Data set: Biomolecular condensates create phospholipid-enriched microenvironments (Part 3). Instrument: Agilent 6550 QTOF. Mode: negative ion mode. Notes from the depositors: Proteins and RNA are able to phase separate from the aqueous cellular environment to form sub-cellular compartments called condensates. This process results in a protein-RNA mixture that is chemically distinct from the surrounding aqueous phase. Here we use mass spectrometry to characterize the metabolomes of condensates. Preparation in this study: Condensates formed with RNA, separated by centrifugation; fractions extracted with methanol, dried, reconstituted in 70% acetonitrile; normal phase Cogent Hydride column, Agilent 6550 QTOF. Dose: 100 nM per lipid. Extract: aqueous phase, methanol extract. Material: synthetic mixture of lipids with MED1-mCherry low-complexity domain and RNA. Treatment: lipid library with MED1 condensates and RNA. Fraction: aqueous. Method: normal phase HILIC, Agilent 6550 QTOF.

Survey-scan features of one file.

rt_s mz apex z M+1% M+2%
539 212.979 8.4e3 - - -
539 497.154 8.2e3 - - -
539 182.015 8.1e3 - - -
539 337.898 8.1e3 - - -
539 711.013 7.8e3 - - -
539 209.011 7.7e3 - - -
539 437.016 7.6e3 - - -
539 164.035 7.2e3 - - -
539 115.041 7.0e3 - - -
539 129.020 6.6e3 - - -
539 461.015 6.5e3 - - -
539 491.015 6.2e3 - - -
540 358.003 2.1e4 - - -
540 195.139 1.1e4 - - -
540 376.026 1.0e4 - - -
540 210.932 9.5e3 - - -
540 127.002 8.8e3 - - -
540 411.015 8.1e3 - - -
540 513.022 7.0e3 - - -
540 365.012 6.9e3 - - -
540 181.087 6.5e3 - - -
540 162.023 6.2e3 - - -
540 457.014 6.1e3 - - -
541 185.057 2.9e4 - - -
541 215.058 2.9e4 - - -
541 403.016 2.3e4 1 34 -
541 166.016 1.1e4 - - -
541 363.012 1.0e4 - - -
541 393.267 9.1e3 - - -
541 197.155 8.8e3 - - -
541 335.901 8.8e3 - - -
541 395.244 8.2e3 - - -
541 267.125 7.2e3 - - -
541 481.015 6.6e3 - - -
541 137.999 6.3e3 - - -
541 551.024 5.9e3 - - -
542 141.066 1.0e4 - - -
542 207.006 9.0e3 - - -
542 469.016 8.5e3 - - -
542 41.997 7.1e3 - - -
542 254.009 6.9e3 - - -
542 397.013 6.4e3 - - -
543 238.984 1.3e4 - - -
543 92.996 1.1e4 - - -
543 237.147 7.6e3 - - -
543 450.022 6.8e3 - - -
544 251.129 4.0e4 - - -
544 195.906 2.6e4 - - -
544 265.146 1.8e4 - - -
544 701.010 1.7e4 1 49 77
544 225.012 1.3e4 - - -
544 705.010 9.8e3 - - -
544 296.922 9.4e3 - - -
544 208.023 8.3e3 - - -
544 485.014 7.0e3 - - -
545 323.023 2.6e4 - - -
545 266.931 2.3e4 - - -
545 370.003 1.6e4 - - -
545 337.042 1.5e4 - - -
545 205.028 1.5e4 - - -
545 339.012 7.9e3 - - -
545 266.021 7.7e3 - - -
545 632.070 7.6e3 - - -
545 709.089 7.3e3 - - -
545 475.016 7.2e3 - - -
545 224.021 7.0e3 - - -
546 253.914 3.6e4 - - -
546 182.996 1.5e4 - - -
546 191.000 1.3e4 - - -
546 892.962 1.1e4 - - -
546 720.999 1.0e4 - - -
546 123.044 8.9e3 - - -
546 738.982 8.5e3 - - -
547 370.983 3.8e4 - - -
547 716.997 2.8e4 1 48 93
547 699.009 2.1e4 1 42 -
547 464.977 2.0e4 - - -
547 358.014 1.2e4 - - -
547 285.003 1.1e4 - - -
547 753.060 1.1e4 - - -
547 216.996 1.0e4 - - -
547 289.008 8.4e3 - - -
547 392.050 8.1e3 - - -
547 187.025 7.8e3 - - -
547 318.017 7.3e3 - - -
547 257.006 7.2e3 - - -
547 1067.005 6.5e3 - - -
548 344.998 3.6e4 - - -
548 173.958 2.7e4 - - -
548 302.009 1.3e4 - - -
548 370.057 1.2e4 - - -
548 413.021 1.1e4 - - -
548 755.058 1.1e4 - - -
548 520.977 1.0e4 - - -
548 468.022 8.8e3 - - -
548 217.073 8.7e3 - - -
548 457.015 7.5e3 - - -
549 369.060 4.0e4 - - -
549 342.012 2.9e4 - - -
549 419.034 1.7e4 - - -
549 227.131 1.3e4 - - -
549 890.963 1.3e4 - - -
549 285.998 9.6e3 - - -
549 204.992 8.7e3 - - -
549 128.998 6.5e3 - - -
550 186.974 3.6e4 - - -
550 304.077 1.3e4 - - -
550 323.524 9.4e3 - - -
550 740.978 7.7e3 - - -
550 487.019 7.5e3 - - -
550 298.023 7.4e3 - - -
550 491.011 6.9e3 - - -
550 378.020 6.8e3 - - -
551 61.988 3.4e4 - - -
551 454.001 2.3e4 - - -
551 317.031 1.5e4 - - -
551 406.160 1.4e4 - - -
551 338.009 1.4e4 - - -
551 358.054 1.2e4 - - -
551 343.013 1.1e4 - - -
551 375.005 9.2e3 - - -
551 363.016 8.8e3 - - -
551 429.019 8.4e3 - - -
551 388.027 8.3e3 - - -
551 267.233 8.0e3 - - -
551 241.006 8.0e3 - - -
551 202.946 7.9e3 - - -
551 439.014 6.6e3 - - -
552 312.900 4.0e4 - - -
552 247.056 3.3e4 - - -
552 253.144 2.0e4 - - -
552 269.139 2.0e4 - - -
552 153.056 1.5e4 - - -
552 272.885 1.4e4 - - -
552 620.927 1.3e4 - - -
552 295.158 1.3e4 - - -
552 508.046 1.0e4 - - -
552 598.946 9.9e3 - - -
552 138.021 9.8e3 - - -
552 546.953 9.2e3 - - -
552 201.113 8.9e3 - - -
552 156.029 8.4e3 - - -
552 505.016 8.4e3 - - -
552 283.012 8.1e3 - - -
552 341.096 7.9e3 - - -
552 435.009 7.7e3 - - -
552 265.109 7.4e3 - - -
552 181.026 7.3e3 - - -
552 226.008 7.1e3 - - -
552 448.027 6.8e3 - - -
553 154.948 3.1e4 - - -
553 350.914 2.8e4 - - -
553 275.050 2.7e4 - - -
553 345.042 2.5e4 - - -
553 247.093 2.3e4 - - -
553 248.081 2.3e4 - - -
553 275.165 2.0e4 - - -
553 260.089 1.9e4 - - -
553 352.048 1.7e4 - - -
553 333.031 1.6e4 - - -
553 258.921 1.5e4 - - -
553 201.050 1.5e4 - - -
553 34.968 1.4e4 - - -
553 338.012 1.4e4 - - -
553 281.102 1.3e4 - - -
553 335.902 1.2e4 - - -
553 238.981 1.1e4 - - -
553 215.066 1.0e4 - - -
553 474.842 9.8e3 - - -
553 257.139 8.9e3 - - -
553 282.026 8.8e3 - - -
553 490.802 8.6e3 - - -
553 634.064 8.4e3 - - -
553 622.925 7.7e3 - - -
553 242.220 7.3e3 - - -
554 313.064 4.1e4 - - -
554 169.017 3.8e4 - - -
554 352.216 3.5e4 - - -
554 387.024 3.2e4 - - -
554 493.076 3.0e4 - - -
554 430.835 2.8e4 1 32 -
554 304.115 2.5e4 - - -
554 307.191 2.3e4 - - -
554 247.940 2.3e4 - - -
554 419.173 2.3e4 - - -
554 287.088 2.1e4 - - -
554 210.932 2.1e4 - - -
554 116.036 2.1e4 - - -
554 290.005 2.0e4 - - -
554 467.140 1.9e4 - - -
554 352.858 1.9e4 - - -
554 497.152 1.7e4 - - -
554 247.170 1.4e4 - - -
554 306.908 1.4e4 - - -
554 339.197 1.4e4 - - -
554 326.995 1.3e4 - - -
554 324.918 1.2e4 - - -
554 396.865 1.2e4 - - -
554 126.092 1.2e4 - - -
554 279.195 1.1e4 - - -
554 251.093 1.1e4 - - -
554 121.041 1.0e4 - - -
554 297.244 8.4e3 - - -
554 297.160 8.4e3 - - -
554 281.068 8.0e3 - - -
554 139.999 8.0e3 - - -
555 117.928 1.8e4 - - -
555 353.211 1.5e4 - - -
555 231.175 1.4e4 - - -
556 132.924 4.0e4 - - -
556 229.072 3.0e4 - - -
563 655.168 2.8e4 - - -
572 217.083 2.8e4 - - -
574 575.145 3.4e4 - - -
574 61.988 2.6e4 - - -
574 185.057 2.3e4 - - -
575 251.129 3.0e4 - - -
575 207.139 2.6e4 - - -
575 199.170 2.3e4 - - -
575 252.915 2.3e4 - - -
576 256.236 2.3e4 - - -
577 161.021 2.3e4 - - -
577 94.981 2.3e4 - - -
578 176.936 2.0e4 - - -
579 247.094 4.0e4 - - -
579 252.015 3.6e4 - - -
579 131.035 3.0e4 - - -
579 284.268 2.9e4 - - -
579 141.017 2.6e4 - - -
579 94.994 2.5e4 - - -
579 157.123 2.4e4 - - -
579 379.252 2.4e4 - - -
579 138.986 2.3e4 - - -
579 171.139 2.3e4 - - -
579 241.217 2.3e4 - - -
579 190.035 2.3e4 - - -
579 293.891 2.1e4 - - -
579 132.031 2.0e4 - - -
579 341.004 1.8e4 - - -
579 127.077 1.8e4 - - -
580 170.083 3.3e4 - - -
580 344.039 2.5e4 - - -
580 154.949 2.4e4 - - -
580 373.009 2.3e4 - - -
582 333.035 1.8e4 - - -
587 144.547 3.4e4 - - -
587 916.275 2.2e4 - - -
588 350.065 4.1e4 - - -
591 138.986 2.0e4 - - -
592 634.126 3.9e4 - - -
595 390.068 3.4e4 - - -
595 161.021 2.3e4 - - -
596 358.021 3.0e4 - - -
596 341.004 2.0e4 - - -
597 347.001 2.2e4 - - -
597 170.992 1.8e4 - - -
597 242.987 1.7e4 - - -
597 116.036 1.6e4 - - -
597 160.025 1.5e4 - - -
598 447.029 4.1e4 - - -
598 288.998 3.2e4 - - -
598 249.024 3.1e4 - - -
598 174.041 3.1e4 - - -
598 365.062 2.9e4 - - -
598 241.217 2.5e4 - - -
598 465.035 2.4e4 - - -
598 157.123 2.4e4 - - -
599 170.082 3.1e4 - - -
599 186.974 2.9e4 - - -
599 154.948 2.4e4 - - -
599 384.077 2.1e4 - - -
599 171.139 1.9e4 - - -
599 407.019 1.8e4 - - -
599 132.031 1.8e4 - - -
599 612.207 1.7e4 - - -
599 294.890 1.7e4 - - -
599 247.940 1.5e4 - - -
599 236.141 1.4e4 - - -
600 156.003 1.9e4 - - -
600 130.993 1.5e4 - - -
601 293.891 2.2e4 - - -
601 303.183 2.1e4 - - -
601 94.994 2.1e4 - - -
601 190.035 2.1e4 - - -
601 316.042 2.0e4 - - -
601 311.901 1.8e4 - - -
601 220.989 1.7e4 - - -
601 211.134 1.6e4 - - -
601 194.990 1.5e4 - - -
602 284.268 2.5e4 - - -
602 141.017 2.4e4 - - -
602 61.988 2.3e4 - - -
602 379.252 2.2e4 - - -
602 256.236 2.2e4 - - -
602 199.171 2.2e4 - - -
602 433.013 1.9e4 - - -
602 127.077 1.8e4 - - -
602 294.179 1.7e4 - - -
602 244.988 1.5e4 - - -
602 195.906 1.5e4 - - -
603 351.220 2.0e4 - - -
604 94.981 2.4e4 - - -
604 373.010 2.3e4 - - -
604 619.172 2.0e4 - - -
610 418.964 2.7e4 - - -
622 307.101 3.9e4 - - -
623 241.145 3.7e4 - - -
623 392.010 3.6e4 - - -
623 261.073 3.5e4 - - -
623 117.020 3.4e4 - - -
623 130.944 3.1e4 - - -
660 242.904 3.9e4 - - -
660 382.843 2.1e4 - - -
661 318.885 3.9e4 - - -
661 324.872 2.0e4 - - -
661 190.965 1.9e4 - - -
661 321.880 1.7e4 - - -
662 96.976 3.4e4 - - -
662 244.954 2.5e4 - - -
662 426.850 1.9e4 - - -
663 424.854 3.0e4 - - -
663 260.914 2.1e4 - - -
663 234.920 1.8e4 - - -
664 264.907 2.8e4 - - -
664 564.794 2.6e4 - - -
664 226.943 2.1e4 - - -
665 141.067 3.4e4 - - -
665 185.057 2.3e4 - - -
665 484.822 2.3e4 - - -
665 239.129 1.8e4 - - -
667 562.798 1.9e4 - - -
669 181.941 2.1e4 - - -
670 482.825 3.6e4 - - -
670 285.914 3.1e4 - - -
671 1034.991 2.8e4 - - -
672 480.829 2.7e4 - - -
673 224.948 2.4e4 - - -
674 344.882 3.4e4 - - -
674 175.073 2.9e4 - - -
675 283.918 3.2e4 - - -
676 234.158 2.2e4 - - -
678 156.997 2.9e4 - - -
678 162.984 2.1e4 - - -
678 236.916 2.0e4 - - -
679 144.990 2.3e4 - - -
681 85.008 2.1e4 - - -
682 561.032 2.5e4 - - -
689 417.065 2.7e4 - - -
690 222.952 2.5e4 - - -
691 323.186 2.2e4 - - -
693 141.017 2.9e4 - - -
695 142.980 3.9e4 - - -
703 123.043 2.6e4 - - -
704 203.946 3.9e4 - - -
704 200.950 3.4e4 - - -
707 115.921 3.8e4 - - -
709 919.228 3.5e4 - - -
709 392.010 3.0e4 - - -
725 123.043 2.5e4 - - -
726 96.976 2.5e4 - - -
741 370.062 2.5e4 - - -
745 289.460 2.7e4 - - -
750 186.974 2.6e4 - - -
788 289.518 2.7e4 - - -
799 115.921 2.7e4 - - -
800 289.431 3.3e4 - - -
808 185.082 2.5e4 - - -
810 207.139 2.6e4 - - -
819 185.082 2.6e4 - - -
824 370.062 3.1e4 - - -
825 207.139 2.6e4 - - -
833 340.000 4.0e4 - - -
850 185.082 2.7e4 - - -
850 258.921 2.6e4 - - -
855 352.052 2.7e4 - - -
873 185.082 2.6e4 - - -
888 185.082 2.5e4 - - -
891 261.073 3.0e4 - - -
899 289.487 3.1e4 - - -
902 96.960 2.6e4 - - -
916 261.073 2.6e4 - - -
938 491.044 4.1e4 - - -
942 185.082 2.7e4 - - -
947 316.044 3.6e4 - - -
947 487.050 3.1e4 - - -
947 207.139 2.6e4 - - -
958 289.482 3.1e4 - - -
960 607.132 3.2e4 - - -
967 288.950 4.1e4 - - -
974 333.039 2.5e4 - - -
986 484.879 2.9e4 - - -
992 207.139 2.5e4 - - -
994 272.937 3.2e4 - - -
994 379.909 2.6e4 - - -
1019 123.044 2.9e4 - - -
1021 261.073 2.9e4 - - -
1029 215.068 2.0e4 - - -
1033 453.998 2.0e4 - - -
1034 405.159 3.2e4 - - -
1034 329.029 1.0e4 - - -
